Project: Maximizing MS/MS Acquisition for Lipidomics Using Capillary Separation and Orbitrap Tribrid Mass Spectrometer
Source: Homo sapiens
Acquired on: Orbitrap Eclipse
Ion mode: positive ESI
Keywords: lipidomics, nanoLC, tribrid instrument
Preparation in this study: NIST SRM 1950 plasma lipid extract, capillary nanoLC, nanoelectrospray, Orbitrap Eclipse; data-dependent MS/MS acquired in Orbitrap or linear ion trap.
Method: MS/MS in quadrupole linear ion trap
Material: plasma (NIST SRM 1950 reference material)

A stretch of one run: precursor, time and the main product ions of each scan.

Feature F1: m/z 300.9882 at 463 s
[86.0691 100] [105.0500 57] [123.1311 53]
[87.0370 44] [81.0660 36] [124.0930 34]
[216.1060 33] [102.0260 30] [242.0950 27]
[202.0840 26] [143.1100 20] [159.0020 19]
[222.8750 18] [242.7740 18] [175.0500 18]
[115.0031 15] [240.9001 15] [217.0930 15]
[243.1111 14] [56.9361 14] [233.0330 13]
[96.9240 13] [83.0190 13] [185.0070 12]
[203.0630 12] [57.9931 12] [85.0510 12]
[214.9660 11]

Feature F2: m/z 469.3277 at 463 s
[102.0591 100] [168.1740 34] [369.3750 26]
[329.1841 24] [343.1610 17] [184.0820 12]
[85.9870 12] [123.0320 11] [286.1270 10]
[411.0700 8] [288.9370 7] [401.1430 6]
[302.1870 6] [216.9570 6] [451.1290 5]
[81.0020 5] [134.9510 4] [381.0991 4]
[159.0770 4] [248.8091 4] [400.7990 4]
[181.0391 4] [253.1621 4] [251.1390 3]
[229.1641 3] [239.0800 3] [265.1460 3]
[425.2290 3]

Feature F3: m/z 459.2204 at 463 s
[224.9991 100] [239.0701 79] [299.0140 78]
[221.0441 65] [148.9940 62] [167.0551 60]
[255.0150 37] [123.0010 35] [90.9270 29]
[322.9830 23] [137.0200 18] [134.9821 17]
[226.9970 17] [197.0700 17] [216.0890 15]
[391.0101 15] [281.1040 15] [401.1100 14]
[133.0600 13] [369.0920 12] [294.9040 12]
[253.0930 12] [333.0540 11] [143.0760 10]
[278.8451 10] [73.0760 10] [343.0960 10]
[329.0400 9]

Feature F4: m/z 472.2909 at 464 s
[216.1640 100] [258.1790 80] [102.1220 46]
[123.1030 40] [372.0601 18] [209.9641 15]
[200.0090 12] [284.1480 11] [164.9160 10]
[81.0830 9] [133.0080 8] [176.0981 8]
[99.0891 7] [454.1021 7] [455.2310 7]
[84.0641 7] [114.9720 7] [201.9710 7]
[302.1380 6] [124.0200 6] [346.0200 6]
[110.9690 5] [158.9360 5] [414.2140 5]
[216.8270 5] [128.1280 5] [371.2780 4]
[332.3400 4]

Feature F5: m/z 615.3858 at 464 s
[216.0871 100] [401.2761 67] [102.1010 53]
[314.0870 37] [123.0190 35] [246.0860 34]
[371.2661 32] [515.5760 20] [124.1280 18]
[82.9780 17] [515.2411 15] [158.9751 14]
[298.2661 13] [475.4061 13] [231.9120 12]
[200.1410 12] [217.0500 12] [80.9211 11]
[483.3571 11] [555.1030 10] [446.1320 10]
[342.9630 10] [250.8971 9] [395.1650 8]
[184.1180 8] [142.0511 8] [255.2030 8]
[181.0491 8]

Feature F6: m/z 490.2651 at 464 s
[102.0790 100] [246.2070 83] [390.0861 41]
[123.0670 40] [80.9611 25] [176.0461 22]
[189.0090 21] [99.0511 17] [217.9270 16]
[256.8040 15] [216.0920 14] [206.0561 13]
[316.0621 12] [82.9250 12] [227.0170 12]
[161.9680 11] [145.0310 11] [401.9961 11]
[217.0310 10] [245.8830 9] [269.1130 9]
[430.1841 9] [135.0090 8] [378.1440 8]
[348.9501 8] [132.9740 7] [158.8290 7]
[321.9821 7]

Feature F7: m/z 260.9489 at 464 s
[80.9471 100] [135.0181 91] [203.0130 14]
[82.9440 12] [149.0080 6] [173.0270 4]
[91.0290 4] [145.0360 4] [243.2610 4]
[200.9610 4] [104.9260 3] [133.0521 3]
[218.9340 3] [158.9620 3] [159.9930 3]
[140.9401 3] [123.0801 3] [187.0690 2]
[176.9711 2] [62.9541 2] [215.0301 2]

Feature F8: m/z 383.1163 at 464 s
[203.0551 100] [242.0480 20] [135.0421 16]
[216.0271 8] [246.9960 6] [126.0510 6]
[323.0500 5] [325.0460 5] [188.9890 5]
[83.0130 4] [259.8621 4] [286.9871 4]
[121.1100 3] [206.8970 3] [256.9580 3]
[314.9210 3] [217.0500 3] [315.3800 3]
[264.9661 3] [244.9540 3] [123.0070 3]
[266.8871 3] [337.1660 3] [149.0490 2]
[208.9161 2] [254.9960 2] [251.1660 2]
[271.1300 2]

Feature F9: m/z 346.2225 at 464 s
[102.0991 100] [247.0800 68] [224.0480 64]
[80.8911 45] [103.1261 38] [123.1340 34]
[90.9620 33] [289.0280 28] [142.9290 27]
[246.0470 25] [279.0200 18] [206.0560 17]
[211.0540 17] [231.0830 16] [82.9971 15]
[158.9140 15] [145.0610 14] [62.0420 13]
[287.0731 12] [202.0511 10] [220.8580 10]
[100.0480 10] [329.1250 9] [218.8400 9]
[306.9850 9] [88.0470 9] [185.1280 8]
[202.9330 8]

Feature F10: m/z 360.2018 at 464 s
[102.0660 100] [216.2061 47] [158.9801 35]
[99.0820 23] [175.9930 22] [260.0551 22]
[80.9731 14] [142.0870 12] [162.9321 10]
[220.0171 8] [61.9340 8] [184.1270 8]
[164.0340 7] [100.1140 7] [72.9690 6]
[101.0080 5] [203.1400 5] [202.1620 5]
[124.1450 5] [224.0150 4] [105.0390 4]
[161.9621 4] [85.0270 4] [146.1740 4]
[128.1620 4] [115.0881 4] [56.9720 4]
[95.0361 4]

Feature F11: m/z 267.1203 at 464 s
[80.9850 100] [82.9061 45] [140.9760 15]
[207.1250 12] [225.1760 12] [209.0020 11]
[249.0170 11] [188.9850 11] [123.0620 11]
[85.0081 11] [121.1540 11] [133.1341 10]
[57.0370 10] [198.9570 10] [90.9670 9]
[148.9500 9] [99.0880 8] [109.0610 8]
[221.0961 7] [62.9000 6] [165.0360 6]
[125.1601 6] [179.0201 6] [190.0160 5]
[105.0380 5] [93.0640 5] [95.0361 5]
[69.0130 4]

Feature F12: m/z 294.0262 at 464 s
[164.0720 100] [202.1850 60] [176.1270 58]
[102.0210 56] [123.1270 42] [80.9510 35]
[226.1050 32] [203.0550 28] [101.0570 21]
[156.9850 20] [120.0241 20] [56.9651 19]
[57.8970 17] [276.1461 17] [171.0920 16]
[58.9700 16] [86.0790 15] [124.1660 15]
[162.8180 14] [161.2110 13] [105.0041 12]
[91.0040 11] [221.8810 11] [82.9191 11]
[235.9650 11] [145.0110 10] [61.9900 9]
[265.7331 9]

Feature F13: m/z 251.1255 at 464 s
[58.9741 100] [134.9280 38] [149.0170 33]
[191.0291 21] [98.9830 20] [57.0150 14]
[80.9790 10] [120.0340 10] [233.0880 10]
[95.0400 9] [223.0720 8] [152.9750 8]
[193.0101 6] [205.2620 6] [105.0820 6]
[132.9560 6] [83.0140 5] [88.9400 4]
[163.0990 4] [125.1020 4] [175.0491 4]
[54.9540 4] [85.0370 4] [177.0150 4]
[136.9950 4] [145.0741 3] [44.9090 3]
[101.9871 3]

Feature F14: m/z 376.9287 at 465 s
[105.0171 100] [90.9611 83] [240.9491 79]
[135.0920 70] [172.9720 46] [158.9640 44]
[191.0760 39] [258.8531 36] [82.9620 30]
[280.9240 28] [308.9390 23] [123.0730 19]
[202.9641 19] [250.9041 18] [193.0421 18]
[248.7600 17] [196.7730 17] [102.1100 16]
[249.1741 14] [299.0650 14] [201.9931 14]
[319.0781 14] [120.9150 13] [226.9151 13]
[142.9360 12] [256.9810 12] [316.9660 11]
[223.0820 10]

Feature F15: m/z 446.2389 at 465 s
[99.0130 100] [360.0171 76] [90.9751 23]
[102.0161 18] [72.9581 18] [123.0270 17]
[359.1381 17] [202.1581 14] [148.9881 11]
[203.0810 10] [341.9470 10] [167.0390 9]
[246.0160 8] [345.9580 8] [241.0561 7]
[176.0251 7] [81.0151 6] [168.0331 6]
[74.0310 6] [184.1360 6] [166.0720 6]
[326.1500 5] [204.1650 5] [309.9470 5]
[285.0901 5] [358.6810 5] [268.8811 4]
[340.8911 4]

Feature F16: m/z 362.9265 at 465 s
[90.8911 100] [159.8930 45] [158.9660 44]
[80.9710 24] [123.1390 23] [91.9781 23]
[227.9641 16] [176.0550 15] [169.9310 15]
[223.2180 12] [102.0990 12] [184.1050 11]
[227.0431 10] [120.0441 10] [247.9570 9]
[264.0150 8] [306.0980 8] [83.0291 8]
[141.1200 7] [174.0510 7] [97.1331 7]
[313.7850 7] [124.1421 7] [202.2220 7]
[216.1021 6] [171.0850 6] [295.9191 6]
[114.9820 6]

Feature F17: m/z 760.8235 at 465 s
[226.9810 100] [216.9010 61] [352.7661 39]
[81.0570 17] [428.9860 16] [449.0780 15]
[90.9270 15] [135.0210 14] [420.9280 14]
[158.9411 14] [362.7830 13] [294.7170 13]
[410.8651 12] [353.2010 12] [499.0230 12]
[450.7391 12] [566.9880 11] [312.9680 10]
[295.1130 10] [332.7460 9] [431.0150 9]
[400.7431 9] [442.9690 9] [372.6770 9]
[414.8740 9] [363.1111 9] [371.0951 9]
[315.0940 9]

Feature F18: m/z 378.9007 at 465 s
[80.9110 100] [82.8680 44] [135.0280 44]
[143.0310 44] [174.9960 36] [242.9700 33]
[123.1540 27] [321.1020 26] [202.0730 25]
[311.0721 25] [250.0920 24] [216.1120 24]
[106.8970 18] [260.0140 17] [184.8990 16]
[252.8990 15] [203.0070 15] [198.8720 14]
[230.8970 13] [260.8940 12] [159.0090 10]
[90.9730 10] [184.1130 10] [318.9880 9]
[338.9220 9] [262.9160 9] [329.0260 7]
[298.2740 7]

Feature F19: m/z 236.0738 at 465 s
[219.0280 100] [140.8981 57] [94.9990 44]
[180.0240 16] [56.9990 15] [76.9301 11]
[105.0120 8] [57.9840 6] [120.0791 5]
[55.9200 5] [104.1241 4] [218.0500 4]
[179.1800 4] [176.1211 4] [102.0370 2]
[189.9790 2] [59.0030 2]

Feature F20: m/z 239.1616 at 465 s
[221.0000 100] [90.9460 98] [88.9911 51]
[72.9991 40] [123.0451 38] [104.9670 29]
[57.0200 25] [109.0551 22] [133.0890 18]
[80.9861 17] [137.1340 17] [163.0300 16]
[197.0031 15] [165.0921 15] [64.9490 14]
[175.0200 13] [95.0011 13] [111.0500 13]
[179.0690 13] [192.9830 11] [97.0450 11]
[171.0800 11] [68.9481 10] [85.0870 10]
[121.1051 9] [138.9251 9] [98.9000 9]
[62.9510 9]

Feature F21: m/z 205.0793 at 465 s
[165.0090 100] [164.0480 36] [100.0581 25]
[147.0430 8] [168.0300 6] [86.0710 5]
[147.9250 5] [149.9420 4] [174.1270 4]
[146.0351 4] [165.8171 3] [145.1161 2]
[188.0611 2] [188.9981 2] [119.0181 2]

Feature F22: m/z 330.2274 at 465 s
[330.2291 100] [86.0461 80] [123.1391 36]
[91.0260 30] [102.1160 22] [230.0311 18]
[98.9920 14] [168.1000 12] [206.1201 12]
[241.0580 12] [81.0471 11] [166.0181 11]
[148.9250 11] [204.1060 10] [68.9861 10]
[194.0430 9] [116.0780 9] [74.0210 8]
[256.0261 8] [133.8701 8] [87.9850 8]
[56.9800 7] [227.2250 7] [210.0280 7]
[248.0780 7] [144.9780 6] [84.0440 6]
[188.0770 6]

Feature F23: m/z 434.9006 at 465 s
[202.0930 100] [334.8350 86] [80.9040 61]
[123.1360 60] [240.9411 58] [102.0620 54]
[104.9940 47] [298.9360 39] [230.9460 35]
[135.0231 33] [284.1700 30] [98.9770 29]
[164.0131 24] [184.1831 23] [285.1821 23]
[366.9870 22] [172.9410 22] [249.0820 22]
[234.1230 21] [384.7730 19] [376.8611 19]
[163.0200 19] [216.8970 18] [82.8860 17]
[158.9660 17] [193.0040 15] [143.0370 13]
[190.9700 12]

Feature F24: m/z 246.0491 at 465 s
[102.1100 100] [115.1151 88] [164.0170 76]
[204.0121 63] [69.0430 50] [84.0851 44]
[146.0970 40] [189.0921 40] [99.0490 38]
[101.0660 36] [161.9250 29] [73.0270 24]
[84.9860 20] [61.9360 18] [120.0150 18]
[145.0240 16] [106.1180 16] [123.0831 15]
[222.0290 11] [227.9700 10] [217.8860 9]
[54.9561 9] [220.0090 8] [81.0290 8]
[129.1000 8] [83.0780 7] [97.0220 7]
[128.0651 7]

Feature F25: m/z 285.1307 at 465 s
[80.9891 100] [90.9700 32] [148.9230 13]
[217.0660 8] [144.0641 8] [88.0620 7]
[158.9550 6] [142.0741 6] [143.0380 6]
[99.0370 6] [56.9961 4] [123.0540 4]
[62.9950 3] [83.0000 3] [243.1020 3]
[226.9970 3] [54.9770 2] [266.9190 2]
[134.9630 2] [89.0900 2] [84.0671 2]
[104.9860 2] [145.0461 2] [244.9951 2]

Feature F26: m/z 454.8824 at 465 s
[135.0150 100] [80.8990 62] [270.9611 38]
[260.8810 25] [318.9030 22] [191.0160 20]
[336.9940 17] [396.8710 17] [387.0821 16]
[250.9820 16] [220.9811 16] [339.0650 15]
[394.8920 14] [329.1300 14] [82.9630 14]
[216.8170 13] [288.7451 13] [202.9690 13]
[91.0030 12] [328.7230 12] [200.9780 10]
[268.9150 10] [279.0220 10] [193.0560 9]
[217.1640 8] [414.8950 7] [159.0020 7]
[340.9220 7]

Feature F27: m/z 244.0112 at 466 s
[144.0320 100] [82.9540 81] [102.0800 79]
[84.9170 75] [54.9581 60] [87.0540 39]
[104.0720 32] [164.0430 30] [226.0220 29]
[103.0670 28] [159.9180 28] [72.9981 23]
[81.0480 20] [57.0360 20] [202.0851 18]
[62.0230 15] [124.1481 13] [144.9310 13]
[170.0161 12] [101.1000 12] [83.9810 12]
[203.0120 12] [107.9200 12] [68.9560 11]
[143.0500 11] [175.9711 10] [43.9161 9]
[216.1050 9]

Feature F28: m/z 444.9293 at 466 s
[359.0310 100] [90.9891 41] [134.9690 41]
[240.9151 36] [72.9911 24] [104.9631 21]
[172.9850 20] [167.0330 20] [81.0170 19]
[191.0410 19] [308.8440 17] [341.0500 17]
[226.9880 17] [148.9790 16] [248.9940 16]
[324.8820 13] [158.9361 12] [225.0060 12]
[387.1230 11] [330.8680 9] [223.0510 9]
[342.9240 9] [385.0331 8] [82.9590 8]
[326.7610 8] [251.0030 7] [260.9620 7]
[206.9250 7]

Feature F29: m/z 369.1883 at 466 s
[299.0050 100] [167.0430 82] [149.0461 78]
[327.0930 20] [281.0320 15] [104.9510 15]
[233.0251 14] [90.9770 14] [301.0630 14]
[282.9560 8] [96.8850 8] [224.9870 8]
[230.9920 7] [310.9830 7] [175.0110 6]
[241.0050 5] [190.9001 5] [242.9341 5]
[123.0881 5] [309.0690 4] [181.0661 4]
[288.8770 4] [72.9840 4] [172.8071 4]
[80.9690 4] [184.0650 3] [134.9250 3]
[169.1550 3]

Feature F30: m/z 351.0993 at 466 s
[104.9990 100] [80.9840 75] [292.9700 65]
[242.8871 55] [230.9870 44] [282.9601 44]
[224.9771 38] [228.0490 33] [290.8590 32]
[123.0981 28] [215.0170 25] [101.0760 25]
[90.9710 23] [175.0720 22] [202.2170 19]
[232.9680 17] [102.0570 17] [147.0190 17]
[201.8860 17] [177.1040 17] [143.0710 16]
[216.0971 16] [203.1480 16] [82.9660 15]
[234.9090 15] [216.9381 15] [98.8910 14]
[64.9030 13]

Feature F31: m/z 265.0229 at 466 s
[80.9361 100] [144.9451 25] [102.0881 21]
[123.1291 15] [158.9660 14] [201.9931 14]
[99.0971 13] [129.0080 13] [223.0850 13]
[149.0630 12] [184.1700 9] [207.1380 9]
[56.9400 8] [84.0590 8] [134.9750 7]
[91.0280 7] [177.1060 6] [82.9951 6]
[205.2440 6] [193.1691 6] [162.9301 6]
[190.9900 5] [215.1380 5] [138.9350 5]
[246.9870 4] [204.8690 4] [221.8760 4]
[117.1001 4]

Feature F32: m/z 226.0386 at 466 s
[105.0090 100] [81.0640 45] [79.0291 16]
[116.9591 8] [147.0440 7] [69.0320 6]
[98.9990 6] [57.0020 5] [207.0220 4]
[62.9370 4] [95.0860 4] [151.0841 3]
[197.1040 3] [83.0550 3] [123.1460 3]
[96.9950 3] [137.0560 3] [109.0721 2]
[165.0760 2] [141.0701 2]

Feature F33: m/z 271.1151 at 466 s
[135.0181 100] [105.0061 39] [81.0000 12]
[202.9131 8] [117.0330 8] [242.8780 8]
[144.9630 8] [82.9750 7] [90.9570 7]
[142.0640 6] [88.0750 6] [229.0680 6]
[220.9870 6] [253.0820 4] [56.9801 4]
[197.1110 4] [202.0480 4] [213.0401 4]
[102.0630 3] [57.9530 3] [97.0831 3]
[211.1060 3] [225.0080 2] [89.0570 2]
[101.1280 2] [142.9951 2] [99.0820 2]
[189.0620 2]

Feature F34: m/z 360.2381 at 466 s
[102.1190 100] [216.0690 48] [158.9850 37]
[123.1160 32] [98.9990 26] [260.0830 25]
[175.9950 22] [163.0430 16] [80.9680 12]
[141.9771 11] [100.0300 11] [163.9610 10]
[146.0520 9] [115.0410 8] [73.0430 7]
[84.0701 7] [160.1431 7] [218.9560 6]
[219.9880 6] [88.0360 6] [62.0220 5]
[184.1020 5] [101.0000 5] [54.9131 5]
[129.1391 4] [162.0200 4] [103.0971 4]
[223.8510 4]

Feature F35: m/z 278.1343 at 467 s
[204.1010 100] [222.0950 96] [206.1001 45]
[202.0520 28] [57.9200 24] [81.0040 21]
[210.0531 21] [161.9751 19] [171.0711 15]
[258.1050 12] [216.1821 12] [236.0900 11]
[159.0220 11] [115.1051 11] [142.0010 10]
[163.9820 10] [260.0540 8] [95.0200 8]
[219.9061 8] [56.9530 8] [100.0051 7]
[99.0620 7] [159.9850 7] [97.0801 5]
[141.0931 5] [82.9201 5] [165.9200 5]
[137.0401 5]

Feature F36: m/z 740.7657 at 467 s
[216.9671 100] [226.8651 60] [342.8110 50]
[410.9290 43] [352.8760 34] [400.8231 25]
[80.9161 25] [332.8941 19] [274.8621 19]
[504.7080 18] [288.9050 17] [400.4870 17]
[420.9561 17] [409.0300 16] [284.8571 15]
[468.8711 14] [358.8710 14] [158.8750 13]
[450.7401 12] [206.9621 12] [508.4471 12]
[536.9921 12] [294.9901 12] [410.4830 12]
[478.7570 12] [488.6981 11] [428.7101 11]
[356.9140 11]

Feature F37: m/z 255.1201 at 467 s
[80.9660 100] [56.9650 12] [123.0051 11]
[98.9420 9] [113.9380 8] [134.9800 8]
[159.0600 8] [138.9131 7] [69.0490 7]
[94.9961 7] [97.0810 7] [128.9830 6]
[213.0340 6] [83.0530 6] [54.9320 6]
[141.9850 6] [109.0481 6] [121.0560 6]
[91.0841 5] [137.0410 5] [237.0101 5]
[70.9661 5] [111.1211 4] [84.9550 4]
[181.0410 4] [145.0031 4] [196.8930 4]
[209.1551 4]

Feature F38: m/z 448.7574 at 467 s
[80.9540 100] [135.0040 87] [312.9130 75]
[254.8880 71] [245.0400 46] [272.8930 33]
[196.7930 30] [390.9760 27] [380.9760 25]
[206.8530 22] [138.8200 22] [90.9940 21]
[176.8961 20] [331.0320 19] [270.7830 18]
[143.1130 18] [148.9121 17] [248.9890 17]
[82.9120 17] [216.1231 16] [321.0710 16]
[323.1381 15] [128.9121 15] [265.1240 15]
[322.8050 14] [332.7920 14] [217.0870 14]
[197.1910 14]

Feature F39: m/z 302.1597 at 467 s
[102.0721 100] [123.1520 39] [99.0421 27]
[202.1660 25] [169.9801 13] [58.0090 10]
[80.9930 10] [61.9731 10] [176.0480 9]
[179.0530 9] [161.9730 9] [86.0981 6]
[128.0830 5] [145.0800 4] [84.1091 4]
[213.1181 4] [85.0280 4] [57.0040 3]
[241.8830 3] [140.0920 3] [216.0220 3]
[87.0510 2] [184.2031 2] [124.1141 2]

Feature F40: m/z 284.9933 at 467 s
[80.9581 100] [90.9771 33] [148.9880 9]
[144.0280 7] [142.1010 7] [99.0250 6]
[143.0591 6] [158.8880 5] [88.0220 5]
[123.0540 4] [216.8760 4] [225.0121 3]
[62.9260 3] [227.0370 3] [84.0811 3]
[202.0490 3] [89.0650 3] [82.9800 3]
[243.0480 2] [57.0231 2] [217.2670 2]
[267.1290 2] [134.9980 2] [216.0470 2]
[268.9370 2] [85.0590 2]

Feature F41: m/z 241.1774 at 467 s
[104.9311 100] [90.9520 22] [100.0740 13]
[141.9710 13] [83.0551 8] [121.0870 8]
[56.9081 8] [114.0360 8] [54.9121 8]
[69.0000 7] [223.0591 7] [80.9430 7]
[159.0330 6] [199.0190 6] [88.1111 5]
[84.9960 5] [94.9850 5] [213.0890 5]
[205.1260 5] [182.8991 4] [184.9700 4]
[64.9551 4] [85.9731 4] [71.0590 4]
[122.9140 4] [197.0110 3] [93.0291 3]
[111.0610 3]

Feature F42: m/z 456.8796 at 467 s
[134.9740 100] [334.7761 75] [102.1150 63]
[80.9260 61] [123.1210 47] [284.7910 43]
[246.0500 41] [202.1420 40] [82.8900 33]
[321.0220 31] [262.9290 29] [270.9180 28]
[406.8450 25] [184.1001 22] [143.0181 22]
[330.7820 22] [208.8910 19] [272.9020 18]
[203.0090 18] [216.9940 17] [91.0430 17]
[260.9150 16] [222.9100 15] [144.9220 15]
[306.2540 14] [253.0760 13] [84.1090 13]
[396.9750 13]

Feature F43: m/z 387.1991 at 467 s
[135.0121 100] [80.9850 45] [224.9910 40]
[143.0880 38] [255.1220 37] [227.0080 36]
[123.0610 31] [270.9690 29] [246.0610 29]
[191.0990 27] [182.9910 27] [251.0080 27]
[329.1020 26] [241.1100 24] [102.0460 22]
[221.0240 22] [149.0550 19] [91.0700 19]
[319.0681 19] [239.0540 17] [223.0700 16]
[265.1240 15] [300.9021 15] [193.1760 14]
[189.0210 14] [197.0861 14] [261.0140 12]
[282.9960 12]

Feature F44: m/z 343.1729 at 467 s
[80.9631 100] [90.9650 48] [202.1340 31]
[143.1010 26] [123.0850 24] [217.0390 23]
[220.1071 22] [216.0740 13] [102.1111 13]
[159.0500 13] [148.9850 12] [145.0031 12]
[256.9070 11] [162.9901 10] [105.0191 8]
[84.0851 7] [246.1171 6] [206.9780 6]
[285.2000 4] [245.2061 4] [215.2580 4]
[99.0270 4] [325.1900 4] [101.0130 4]
[82.9531 4] [250.1921 4] [300.9480 4]
[56.9230 3]

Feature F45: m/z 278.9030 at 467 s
[148.9691 100] [80.9251 47] [57.0250 14]
[220.8710 12] [82.9510 11] [90.9641 11]
[60.9911 7] [142.8990 6] [86.9970 5]
[105.0470 3] [261.0790 3] [58.9010 2]
[158.9960 2] [163.0200 2]

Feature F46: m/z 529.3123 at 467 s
[102.0991 100] [429.2360 72] [123.1010 37]
[184.1890 30] [222.8590 24] [511.5271 21]
[228.0741 17] [146.1240 15] [80.9200 14]
[482.1981 14] [393.2900 13] [165.0510 13]
[285.1861 13] [245.9720 12] [484.9570 12]
[511.1160 11] [416.9190 11] [472.0630 9]
[461.1910 9] [392.9530 9] [124.0850 9]
[227.0390 9] [428.7921 9] [328.0831 9]
[390.9641 9] [471.2031 8] [209.0960 8]
[325.2191 8]

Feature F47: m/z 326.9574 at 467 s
[191.0571 100] [98.9430 79] [80.9560 70]
[268.8710 30] [64.9830 23] [232.9640 22]
[153.0570 15] [251.0300 15] [142.9470 14]
[175.0060 14] [230.9711 13] [141.0331 13]
[121.0330 13] [266.9601 12] [123.0140 11]
[188.9390 11] [208.9480 10] [201.0190 10]
[137.0580 8] [95.0880 8] [229.2121 8]
[210.9191 7] [309.0930 7] [89.0460 7]
[258.9080 7] [280.9430 6] [287.0280 6]
[253.0591 6]

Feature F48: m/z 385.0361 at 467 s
[225.0811 100] [102.1401 87] [249.0650 60]
[239.0480 46] [191.0350 41] [221.0800 35]
[334.6550 34] [123.1070 31] [202.0170 30]
[80.9660 29] [184.1090 26] [299.0440 21]
[166.9771 21] [148.9970 17] [234.1611 17]
[99.0500 16] [73.0270 15] [91.0460 15]
[284.6940 15] [335.1870 14] [193.1280 13]
[344.8460 13] [227.0460 13] [82.9901 11]
[295.1470 11] [285.2281 10] [284.1190 9]
[84.0220 9]

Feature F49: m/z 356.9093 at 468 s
[90.9820 100] [220.9070 88] [143.1310 55]
[216.1790 49] [80.9580 40] [202.0860 35]
[123.1301 33] [159.0170 27] [298.9171 25]
[104.9921 23] [240.8970 23] [250.1830 22]
[289.1570 15] [230.9471 15] [288.7560 14]
[162.9740 12] [184.1301 11] [82.9380 10]
[102.1260 9] [302.9630 9] [84.0901 8]
[72.9970 8] [286.8770 7] [222.9420 7]
[99.0091 7] [161.0130 6] [296.8600 6]
[64.9201 6]

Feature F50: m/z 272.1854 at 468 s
[57.9971 100] [123.1260 51] [81.0300 20]
[140.0620 15] [115.0600 15] [164.0350 13]
[135.9710 12] [134.9270 8] [98.9400 8]
[104.9940 7] [213.8630 7] [57.0111 6]
[216.1691 6] [142.9840 6] [202.0981 5]
[102.1040 5] [203.9460 5] [244.0260 5]
[95.0420 5] [67.0770 4] [117.0440 4]
[221.9911 4] [166.9610 4] [198.0710 3]
[133.0300 3] [105.9720 3] [144.8821 3]
[159.0130 3]

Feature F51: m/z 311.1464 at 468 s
[239.0710 100] [221.0441 79] [225.0880 45]
[175.0410 36] [134.9751 28] [90.9610 27]
[242.9030 23] [230.9711 20] [73.0140 18]
[253.0910 14] [123.0380 10] [80.9550 9]
[107.0030 8] [293.1980 8] [227.0150 8]
[56.8941 7] [83.0411 7] [271.0390 6]
[64.9470 6] [237.0550 6] [184.9930 5]
[181.0611 5] [190.8341 5] [162.8961 4]
[164.9211 4] [251.1480 4] [101.0940 4]
[140.9381 4]
